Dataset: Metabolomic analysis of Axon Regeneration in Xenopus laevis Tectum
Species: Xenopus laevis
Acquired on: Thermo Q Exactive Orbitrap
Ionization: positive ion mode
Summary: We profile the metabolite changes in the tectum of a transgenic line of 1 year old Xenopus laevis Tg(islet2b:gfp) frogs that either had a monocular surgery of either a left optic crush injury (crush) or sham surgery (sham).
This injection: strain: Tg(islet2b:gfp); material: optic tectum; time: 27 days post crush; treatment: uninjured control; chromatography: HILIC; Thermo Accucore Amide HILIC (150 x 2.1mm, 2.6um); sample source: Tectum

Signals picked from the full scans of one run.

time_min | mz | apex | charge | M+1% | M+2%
14.32 | 95.0607 | 7.2e5 | - | - | -
14.32 | 103.0950 | 5.1e5 | 1 | 7 | -
14.32 | 97.0764 | 5.1e5 | - | - | -
14.32 | 118.1227 | 4.9e5 | - | - | -
14.32 | 130.1589 | 4.6e5 | - | - | -
14.32 | 116.1071 | 3.7e5 | - | - | -
14.32 | 89.1159 | 3.4e5 | - | - | -
14.32 | 123.0791 | 3.1e5 | - | - | -
14.32 | 346.3096 | 2.9e5 | - | - | -
14.32 | 283.3182 | 2.9e5 | - | - | -
14.32 | 94.0655 | 2.8e5 | - | - | -
14.32 | 81.0452 | 2.8e5 | - | - | -
14.32 | 114.1278 | 2.5e5 | - | - | -
14.32 | 119.1179 | 2.3e5 | - | - | -
14.32 | 318.2784 | 2.3e5 | - | - | -
14.32 | 101.1077 | 2.2e5 | - | - | -
14.32 | 620.4354 | 2.1e5 | 1 | 39 | -
14.32 | 331.2082 | 2.0e5 | - | - | -
14.32 | 532.3832 | 1.9e5 | - | - | -
14.32 | 108.0809 | 1.8e5 | - | - | -
14.32 | 318.2914 | 1.8e5 | - | - | -
14.32 | 685.3910 | 1.8e5 | - | - | -
14.32 | 365.1564 | 1.6e5 | - | - | -
14.32 | 537.3386 | 1.4e5 | - | - | -
14.32 | 116.1435 | 1.4e5 | - | - | -
14.32 | 284.2061 | 1.3e5 | - | - | -
14.39 | 105.1108 | 2.8e5 | - | - | -
14.46 | 87.0920 | 7.0e5 | - | - | -
14.46 | 121.0161 | 2.3e5 | - | - | -
14.49 | 119.1179 | 1.6e6 | - | - | -
14.49 | 126.1277 | 1.6e6 | - | - | -
14.49 | 641.3647 | 1.5e6 | 1 | 42 | -
14.49 | 270.2785 | 1.5e6 | 1 | 12 | -
14.49 | 118.0863 | 1.5e6 | - | - | -
14.49 | 114.1278 | 1.4e6 | - | - | -
14.49 | 182.1900 | 1.4e6 | - | - | -
14.49 | 255.1560 | 1.4e6 | 1 | 17 | -
14.49 | 553.3123 | 1.4e6 | 1 | 37 | -
14.49 | 277.1134 | 1.4e6 | 1 | 17 | -
14.49 | 318.2784 | 1.3e6 | 1 | 23 | -
14.49 | 576.4093 | 1.3e6 | 1 | 30 | -
14.49 | 202.1797 | 1.3e6 | - | - | -
14.49 | 331.2082 | 1.3e6 | 1 | 18 | -
14.49 | 532.3831 | 1.2e6 | 1 | 44 | -
14.49 | 314.3045 | 1.2e6 | 1 | 24 | -
14.49 | 81.0452 | 1.2e6 | - | - | -
14.49 | 685.3910 | 1.2e6 | 1 | 34 | -
14.49 | 123.0791 | 1.2e6 | - | - | -
14.49 | 240.1799 | 1.2e6 | - | - | -
14.49 | 620.4355 | 1.2e6 | 1 | 42 | -
14.49 | 349.1823 | 1.2e6 | - | - | -
14.49 | 493.3123 | 1.2e6 | 1 | 37 | -
14.49 | 365.1563 | 1.2e6 | 1 | 14 | -
14.49 | 321.1302 | 1.1e6 | 1 | 25 | -
14.49 | 280.2992 | 1.1e6 | 1 | 24 | -
14.49 | 318.2913 | 1.1e6 | 1 | 23 | 54
14.49 | 186.1849 | 1.0e6 | - | - | -
14.49 | 172.1692 | 1.0e6 | - | - | -
14.49 | 127.1229 | 1.0e6 | - | - | -
14.49 | 509.2864 | 1.0e6 | 1 | 36 | -
14.49 | 254.2836 | 9.7e5 | - | - | -
14.49 | 277.1042 | 9.5e5 | - | - | -
14.49 | 302.2835 | 9.5e5 | 1 | 25 | -
14.49 | 389.1767 | 9.2e5 | 1 | 19 | -
14.49 | 94.0655 | 9.1e5 | - | - | -
14.49 | 200.2005 | 9.1e5 | - | - | -
14.49 | 144.1380 | 8.9e5 | - | - | -
14.49 | 296.2425 | 8.9e5 | - | - | -
14.49 | 330.3146 | 8.8e5 | 1 | 21 | -
14.49 | 122.0964 | 8.5e5 | - | - | -
14.49 | 108.0809 | 8.5e5 | - | - | -
14.49 | 409.1825 | 8.4e5 | 1 | 32 | -
14.49 | 344.2270 | 8.4e5 | - | - | -
14.49 | 348.3252 | 8.4e5 | - | - | -
14.49 | 664.4615 | 8.3e5 | 1 | 46 | -
14.49 | 488.3569 | 8.2e5 | 1 | 20 | -
14.49 | 228.2681 | 8.1e5 | - | - | -
14.49 | 729.4171 | 8.0e5 | 1 | 47 | -
14.49 | 233.0780 | 8.0e5 | - | - | -
14.49 | 308.2423 | 8.0e5 | 1 | 23 | -
14.49 | 537.3384 | 7.9e5 | 1 | 34 | -
14.49 | 294.2784 | 7.8e5 | 1 | 17 | -
14.49 | 449.2862 | 7.8e5 | 1 | 21 | -
14.49 | 251.1847 | 7.7e5 | - | - | -
14.49 | 371.0913 | 7.6e5 | 1 | 36 | -
14.49 | 101.1076 | 7.6e5 | - | - | -
14.49 | 453.2085 | 7.6e5 | - | - | -
14.49 | 146.9800 | 7.5e5 | - | - | -
14.49 | 226.9509 | 7.5e5 | - | - | -
14.49 | 336.2736 | 7.4e5 | 1 | 21 | -
14.49 | 214.2160 | 7.4e5 | - | - | -
14.49 | 393.2084 | 7.3e5 | - | - | -
14.49 | 228.2317 | 7.2e5 | - | - | -
14.49 | 116.1434 | 7.2e5 | - | - | -
14.49 | 117.1023 | 7.1e5 | - | - | -
14.49 | 581.3647 | 7.0e5 | - | - | -
14.49 | 368.4242 | 6.9e5 | 1 | 29 | -
14.49 | 388.2531 | 6.8e5 | - | - | -
14.49 | 250.2007 | 6.6e5 | - | - | -
14.49 | 212.1488 | 6.6e5 | - | - | -
14.49 | 708.4871 | 6.5e5 | 1 | 44 | -
14.49 | 268.2111 | 6.4e5 | - | - | -
14.49 | 108.0576 | 6.3e5 | - | - | -
14.49 | 81.9883 | 6.3e5 | - | - | -
14.49 | 272.2940 | 6.3e5 | - | - | -
14.49 | 222.1695 | 6.2e5 | - | - | -
14.49 | 160.1329 | 6.1e5 | - | - | -
14.49 | 183.1488 | 6.1e5 | - | - | -
14.49 | 301.0745 | 6.0e5 | - | - | -
14.49 | 310.2732 | 6.0e5 | - | - | -
14.49 | 193.1809 | 6.0e5 | - | - | -
14.49 | 74.0719 | 6.0e5 | - | - | -
14.49 | 625.3909 | 5.9e5 | 1 | 26 | -
14.49 | 289.1404 | 5.9e5 | - | - | -
14.49 | 242.2472 | 5.7e5 | - | - | -
14.49 | 374.3408 | 5.6e5 | - | - | -
14.49 | 391.1923 | 5.5e5 | 1 | 31 | -
14.49 | 130.1225 | 5.5e5 | - | - | -
14.49 | 432.2792 | 5.5e5 | - | - | -
14.49 | 342.3359 | 5.4e5 | - | - | -
14.49 | 173.0781 | 5.3e5 | - | - | -
14.49 | 497.2346 | 5.2e5 | - | - | -
14.49 | 328.2322 | 5.2e5 | - | - | -
14.49 | 387.0862 | 5.2e5 | - | - | -
14.49 | 233.2006 | 5.1e5 | - | - | -
14.49 | 169.1696 | 5.1e5 | - | - | -
14.49 | 465.2601 | 4.8e5 | - | - | -
14.49 | 128.1433 | 4.8e5 | - | - | -
14.49 | 270.3149 | 4.8e5 | - | - | -
14.49 | 437.2347 | 4.7e5 | - | - | -
14.49 | 141.1020 | 4.7e5 | - | - | -
14.49 | 425.2862 | 4.7e5 | 1 | 31 | -
14.49 | 773.4431 | 4.7e5 | 1 | 33 | -
14.49 | 120.0808 | 4.6e5 | - | - | -
14.49 | 174.1486 | 4.6e5 | - | - | -
14.49 | 328.3200 | 4.6e5 | - | - | -
14.49 | 752.5142 | 4.5e5 | 1 | 39 | -
14.49 | 156.0418 | 4.5e5 | - | - | -
14.49 | 150.1274 | 4.5e5 | - | - | -
14.49 | 155.1539 | 4.5e5 | - | - | -
14.49 | 326.3772 | 4.5e5 | - | - | -
14.49 | 444.3306 | 4.4e5 | - | - | -
14.49 | 271.1510 | 4.4e5 | - | - | -
14.49 | 195.1223 | 4.4e5 | - | - | -
14.49 | 129.1385 | 4.3e5 | - | - | -
14.49 | 405.2600 | 4.3e5 | - | - | -
14.49 | 495.0893 | 4.3e5 | - | - | -
14.49 | 90.0917 | 4.2e5 | - | - | -
14.49 | 136.1119 | 4.2e5 | - | - | -
14.49 | 157.1696 | 4.2e5 | - | - | -
14.49 | 669.4167 | 4.1e5 | - | - | -
14.49 | 631.2999 | 4.0e5 | - | - | -
14.49 | 350.1658 | 4.0e5 | - | - | -
14.49 | 476.3053 | 3.9e5 | - | - | -
14.49 | 188.1640 | 3.8e5 | - | - | -
14.49 | 316.3201 | 3.7e5 | - | - | -
14.49 | 205.1906 | 3.7e5 | - | - | -
14.49 | 268.2628 | 3.7e5 | - | - | -
14.49 | 587.2732 | 3.6e5 | - | - | -
14.49 | 301.2843 | 3.6e5 | - | - | -
14.49 | 178.1223 | 3.6e5 | - | - | -
14.49 | 142.1588 | 3.6e5 | - | - | -
14.49 | 123.0917 | 3.6e5 | - | - | -
14.49 | 140.0679 | 3.5e5 | - | - | -
14.49 | 242.2837 | 3.5e5 | - | - | -
14.49 | 109.0761 | 3.4e5 | - | - | -
14.49 | 158.9637 | 3.4e5 | - | - | -
14.49 | 405.0521 | 3.4e5 | - | - | -
14.49 | 228.1953 | 3.4e5 | - | - | -
14.49 | 472.3620 | 3.4e5 | - | - | -
14.49 | 342.1008 | 3.4e5 | - | - | -
14.49 | 347.1820 | 3.3e5 | - | - | -
14.49 | 242.2108 | 3.3e5 | - | - | -
14.49 | 285.3274 | 3.2e5 | - | - | -
14.49 | 329.1714 | 3.2e5 | - | - | -
14.49 | 169.1332 | 3.2e5 | - | - | -
14.49 | 541.2608 | 3.1e5 | - | - | -
14.49 | 481.2609 | 3.1e5 | - | - | -
14.49 | 172.1328 | 3.1e5 | - | - | -
14.49 | 278.0665 | 3.1e5 | - | - | -
14.49 | 124.0757 | 3.1e5 | - | - | -
14.49 | 214.1796 | 3.1e5 | - | - | -
14.49 | 312.3616 | 3.0e5 | - | - | -
14.49 | 388.3926 | 3.0e5 | - | - | -
14.49 | 106.0653 | 3.0e5 | - | - | -
14.49 | 316.2627 | 3.0e5 | - | - | -
14.49 | 286.3098 | 2.9e5 | - | - | -
14.49 | 133.0759 | 2.9e5 | - | - | -
14.49 | 196.1440 | 2.9e5 | - | - | -
14.49 | 106.0864 | 2.9e5 | - | - | -
14.49 | 796.5395 | 2.8e5 | - | - | -
14.49 | 174.1848 | 2.8e5 | - | - | -
14.49 | 713.4429 | 2.8e5 | - | - | -
14.49 | 176.1430 | 2.7e5 | - | - | -
14.49 | 143.1177 | 2.7e5 | - | - | -
14.49 | 543.2473 | 2.7e5 | - | - | -
14.49 | 183.1619 | 2.7e5 | - | - | -
14.49 | 200.1641 | 2.7e5 | - | - | -
14.49 | 181.1331 | 2.7e5 | - | - | -
14.49 | 378.1971 | 2.6e5 | - | - | -
14.49 | 817.4693 | 2.6e5 | - | - | -
14.49 | 244.2265 | 2.6e5 | - | - | -
14.49 | 90.9770 | 2.6e5 | - | - | -
14.49 | 479.0945 | 2.6e5 | - | - | -
14.49 | 389.2499 | 2.6e5 | - | - | -
14.49 | 356.3148 | 2.6e5 | - | - | -
14.49 | 110.0546 | 2.6e5 | - | - | -
14.49 | 277.0769 | 2.6e5 | - | - | -
14.49 | 162.1274 | 2.5e5 | - | - | -
14.49 | 221.1855 | 2.5e5 | - | - | -
14.49 | 303.1406 | 2.5e5 | - | - | -
14.49 | 308.2576 | 2.5e5 | - | - | -
14.49 | 483.2470 | 2.5e5 | - | - | -
14.49 | 197.1645 | 2.5e5 | - | - | -
14.49 | 165.1383 | 2.5e5 | - | - | -
14.49 | 286.2731 | 2.5e5 | - | - | -
14.49 | 114.1045 | 2.4e5 | - | - | -
14.49 | 344.2939 | 2.4e5 | - | - | -
14.49 | 270.2422 | 2.4e5 | - | - | -
14.49 | 294.9382 | 2.4e5 | - | - | -
14.49 | 198.1848 | 2.4e5 | - | - | -
14.49 | 380.2126 | 2.3e5 | - | - | -
14.49 | 520.3314 | 2.3e5 | - | - | -
14.49 | 278.2320 | 2.3e5 | - | - | -
14.49 | 82.0530 | 2.3e5 | - | - | -
14.49 | 226.2160 | 2.3e5 | - | - | -
14.49 | 220.2056 | 2.3e5 | - | - | -
14.49 | 408.2441 | 2.3e5 | - | - | -
14.49 | 259.1510 | 2.3e5 | - | - | -
14.49 | 326.2680 | 2.2e5 | - | - | -
14.49 | 376.3561 | 2.2e5 | - | - | -
14.49 | 230.2110 | 2.2e5 | - | - | -
14.49 | 264.1950 | 2.2e5 | - | - | -
14.49 | 156.1744 | 2.2e5 | - | - | -
14.49 | 329.3153 | 2.2e5 | - | - | -
14.49 | 428.3361 | 2.2e5 | - | - | -
14.49 | 675.3253 | 2.2e5 | - | - | -
14.49 | 242.9248 | 2.2e5 | - | - | -
14.49 | 403.1924 | 2.2e5 | - | - | -
14.49 | 441.2601 | 2.2e5 | - | - | -
14.49 | 152.1067 | 2.1e5 | - | - | -
14.49 | 144.1017 | 2.1e5 | - | - | -
14.49 | 106.0395 | 2.1e5 | - | - | -
14.49 | 474.2904 | 2.1e5 | - | - | -
14.49 | 212.2004 | 2.1e5 | - | - | -
14.49 | 227.1248 | 2.0e5 | - | - | -
14.49 | 271.1299 | 2.0e5 | - | - | -
14.49 | 375.1610 | 2.0e5 | - | - | -
14.49 | 129.1021 | 2.0e5 | - | - | -
14.49 | 137.1071 | 2.0e5 | - | - | -
14.49 | 114.0663 | 2.0e5 | - | - | -
14.49 | 272.1849 | 2.0e5 | - | - | -
14.49 | 168.1128 | 2.0e5 | - | - | -
14.49 | 115.1230 | 2.0e5 | - | - | -
14.49 | 299.1824 | 1.9e5 | - | - | -
14.49 | 355.2811 | 1.9e5 | - | - | -
14.49 | 291.2157 | 1.9e5 | - | - | -
14.49 | 341.2653 | 1.9e5 | - | - | -
14.49 | 516.3882 | 1.9e5 | - | - | -
14.49 | 74.0939 | 1.9e5 | - | - | -
14.49 | 358.3458 | 1.9e5 | - | - | -
14.49 | 316.2757 | 1.9e5 | - | - | -
14.49 | 239.1482 | 1.9e5 | - | - | -
14.49 | 363.1406 | 1.9e5 | - | - | -
14.49 | 362.9255 | 1.9e5 | - | - | -
14.49 | 184.1692 | 1.9e5 | - | - | -
14.49 | 216.1954 | 1.8e5 | - | - | -
14.49 | 272.2576 | 1.8e5 | - | - | -
14.49 | 259.1145 | 1.8e5 | - | - | -
14.49 | 210.1331 | 1.8e5 | - | - | -
14.49 | 181.1695 | 1.8e5 | - | - | -
14.49 | 585.2868 | 1.8e5 | - | - | -
14.49 | 560.4141 | 1.8e5 | - | - | -
14.49 | 240.2316 | 1.8e5 | - | - | -
14.49 | 373.2187 | 1.8e5 | - | - | -
14.49 | 315.1770 | 1.7e5 | - | - | -
14.49 | 121.9744 | 1.7e5 | - | - | -
14.49 | 138.0911 | 1.7e5 | - | - | -
14.49 | 499.2209 | 1.7e5 | - | - | -
14.49 | 372.2581 | 1.6e5 | - | - | -
14.49 | 354.2840 | 1.6e5 | - | - | -
14.49 | 340.3201 | 1.6e5 | - | - | -
14.49 | 245.1354 | 1.6e5 | - | - | -
14.49 | 564.3572 | 1.6e5 | - | - | -
14.49 | 511.0842 | 1.6e5 | - | - | -
14.49 | 171.1488 | 1.6e5 | - | - | -
14.49 | 366.2912 | 1.5e5 | - | - | -
14.49 | 200.2369 | 1.5e5 | - | - | -
14.49 | 160.1693 | 1.5e5 | - | - | -
14.49 | 71.0820 | 1.5e5 | - | - | -
14.49 | 226.0116 | 1.5e5 | - | - | -
14.49 | 164.1430 | 1.5e5 | - | - | -
14.49 | 91.0539 | 1.5e5 | - | - | -
14.49 | 226.2525 | 1.5e5 | - | - | -
14.49 | 336.3098 | 1.4e5 | - | - | -
14.49 | 230.2474 | 1.4e5 | - | - | -
14.49 | 285.2893 | 1.4e5 | - | - | -
14.49 | 122.0731 | 1.4e5 | - | - | -
14.49 | 400.3049 | 1.4e5 | - | - | -
14.49 | 144.1744 | 1.4e5 | - | - | -
14.49 | 152.0816 | 1.4e5 | - | - | -
14.49 | 212.2368 | 1.3e5 | - | - | -
14.49 | 457.2762 | 1.3e5 | - | - | -
14.49 | 328.2837 | 1.3e5 | - | - | -
14.49 | 233.1741 | 1.3e5 | - | - | -
14.49 | 736.5406 | 1.3e5 | - | - | -
14.49 | 140.1431 | 1.3e5 | - | - | -
14.49 | 708.5089 | 1.3e5 | - | - | -
14.49 | 319.1145 | 1.3e5 | - | - | -
14.55 | 111.0917 | 7.9e5 | - | - | -
14.55 | 79.9901 | 4.6e5 | - | - | -
14.55 | 100.1123 | 2.3e5 | - | - | -
14.69 | 102.0914 | 1.6e6 | - | - | -
14.69 | 88.1124 | 9.5e5 | - | - | -
14.69 | 79.9901 | 4.9e5 | - | - | -
14.77 | 352.1814 | 1.6e6 | 1 | 22 | -
14.77 | 102.1279 | 1.4e6 | 1 | 6 | 6
14.77 | 146.1172 | 1.3e6 | 1 | 7 | 3
14.77 | 282.3147 | 1.3e6 | 1 | 20 | 5
14.77 | 304.2989 | 1.2e6 | 1 | 22 | -
14.77 | 273.1664 | 1.1e6 | 1 | 13 | -
14.77 | 300.3252 | 9.7e5 | 1 | 21 | -
14.77 | 256.2991 | 9.0e5 | 1 | 16 | -
14.77 | 125.1072 | 8.8e5 | 1 | 8 | -
14.77 | 132.1017 | 8.7e5 | 1 | 7 | 5
14.77 | 324.1502 | 8.4e5 | 1 | 25 | -
14.77 | 217.1041 | 8.3e5 | 1 | 7 | -
14.77 | 97.0763 | 6.6e5 | - | - | -
14.77 | 100.1123 | 6.1e5 | 1 | 6 | -
14.77 | 263.0881 | 5.4e5 | 1 | 19 | -
14.77 | 296.2939 | 5.3e5 | 1 | 17 | -
14.77 | 87.1002 | 5.3e5 | - | - | -
14.77 | 215.1249 | 5.2e5 | 1 | 9 | -
14.77 | 118.1226 | 5.2e5 | 1 | 8 | -
14.77 | 360.3612 | 4.7e5 | 1 | 23 | -
14.77 | 130.1588 | 4.7e5 | 1 | 8 | -
14.77 | 353.1441 | 4.5e5 | - | - | -
14.77 | 139.1227 | 4.4e5 | 1 | 9 | -
14.77 | 203.1749 | 4.2e5 | 1 | 9 | -
14.77 | 313.1975 | 4.0e5 | - | - | -
14.77 | 261.1301 | 3.8e5 | - | - | -
14.77 | 118.0862 | 3.7e5 | - | - | -
14.77 | 116.1070 | 3.7e5 | 1 | 6 | -
14.77 | 193.1331 | 3.4e5 | - | - | -
14.77 | 155.1441 | 3.4e5 | - | - | -
14.77 | 337.1453 | 3.3e5 | 1 | 28 | -
14.77 | 153.1383 | 3.3e5 | - | - | -
14.77 | 312.2887 | 3.2e5 | - | - | -
14.77 | 196.2055 | 3.0e5 | 1 | 11 | -
14.77 | 141.1383 | 3.0e5 | - | - | -
14.77 | 104.1090 | 3.0e5 | - | - | -
14.77 | 158.1536 | 2.9e5 | - | - | -
14.77 | 255.1559 | 2.8e5 | 1 | 16 | -
14.77 | 119.1179 | 2.7e5 | - | - | -
14.77 | 305.1561 | 2.7e5 | 1 | 15 | -
14.77 | 95.0607 | 2.6e5 | - | - | -
14.77 | 346.3094 | 2.5e5 | - | - | -
14.77 | 597.3382 | 2.3e5 | 1 | 28 | -
14.77 | 126.1276 | 2.3e5 | - | - | -
14.77 | 240.1798 | 2.3e5 | 1 | 11 | -
14.77 | 81.0452 | 2.2e5 | - | - | -
14.77 | 114.1278 | 2.2e5 | - | - | -
14.77 | 389.1765 | 2.1e5 | - | - | -
14.77 | 277.1132 | 2.1e5 | 1 | 20 | -
14.77 | 123.0790 | 2.0e5 | - | - | -
14.77 | 553.3119 | 2.0e5 | 1 | 34 | -
14.77 | 641.3641 | 2.0e5 | 1 | 33 | -
14.77 | 314.3043 | 1.9e5 | 1 | 22 | -
14.77 | 202.1796 | 1.9e5 | - | - | -
14.77 | 318.2782 | 1.9e5 | - | - | -
14.77 | 331.2081 | 1.9e5 | 1 | 15 | -
14.77 | 250.2006 | 1.8e5 | - | - | -
14.77 | 308.2422 | 1.8e5 | - | - | -
14.77 | 144.1380 | 1.8e5 | - | - | -
14.77 | 173.0781 | 1.8e5 | - | - | -
14.77 | 270.2783 | 1.8e5 | 1 | 14 | -
14.77 | 280.2990 | 1.8e5 | - | - | -
14.77 | 391.1921 | 1.7e5 | - | - | -
14.77 | 296.2423 | 1.7e5 | - | - | -
14.77 | 321.1300 | 1.6e5 | 1 | 31 | -
14.77 | 127.1228 | 1.6e5 | - | - | -
14.77 | 108.0809 | 1.6e5 | - | - | -
14.77 | 277.1040 | 1.6e5 | - | - | -
14.77 | 365.1562 | 1.6e5 | - | - | -
14.77 | 344.2268 | 1.6e5 | - | - | -
14.77 | 233.0780 | 1.5e5 | - | - | -
14.77 | 172.1692 | 1.5e5 | - | - | -
14.77 | 226.9508 | 1.5e5 | - | - | -
14.77 | 318.2912 | 1.5e5 | - | - | -
14.77 | 141.1019 | 1.4e5 | - | - | -
14.77 | 101.1076 | 1.4e5 | - | - | -
14.77 | 685.3901 | 1.4e5 | - | - | -
14.77 | 348.3250 | 1.4e5 | 1 | 15 | 16
14.77 | 186.1848 | 1.4e5 | - | - | -
14.77 | 94.0654 | 1.4e5 | - | - | -
14.77 | 300.2007 | 1.4e5 | - | - | -
14.77 | 156.0417 | 1.4e5 | - | - | -
14.77 | 349.1822 | 1.4e5 | 1 | 15 | -
14.77 | 251.1847 | 1.3e5 | - | - | -
14.77 | 409.1822 | 1.3e5 | - | - | -
